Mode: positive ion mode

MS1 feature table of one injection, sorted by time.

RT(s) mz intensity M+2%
287 441.130 1.5e2 -
287 436.173 1.1e2 -
287 457.103 5.6e1 -
287 325.103 4.2e1 -
287 155.068 3.0e1 -
288 188.108 6.9e1 -
288 355.116 5.4e1 -
290 154.988 3.6e1 -
290 130.005 5.7e1 -
291 102.011 5.1e1 -
293 394.006 6.9e1 -
293 776.078 3.3e1 -
293 440.003 3.1e1 -
293 681.154 8.9e1 -
293 1414.224 8.6e1 -
293 619.062 8.4e1 -
293 229.974 7.5e1 -
293 733.078 4.9e1 -
293 663.110 4.1e1 -
293 825.301 3.2e1 -
294 363.063 1.3e2 -
294 517.123 1.2e2 -
294 633.101 1.2e2 -
294 1385.268 1.1e2 -
294 339.065 1.1e2 -
294 719.102 1.0e2 -
294 383.103 8.7e1 -
294 1079.148 8.2e1 33
294 1059.141 8.1e1 -
294 412.000 8.0e1 -
294 527.168 7.8e1 -
294 987.193 7.7e1 -
294 1073.162 7.3e1 -
294 229.971 6.7e1 -
294 665.126 5.3e1 -
294 721.234 4.4e1 -
294 357.070 3.5e1 -
294 1019.217 3.2e1 -
294 392.039 1.4e2 -
294 679.136 1.3e2 -
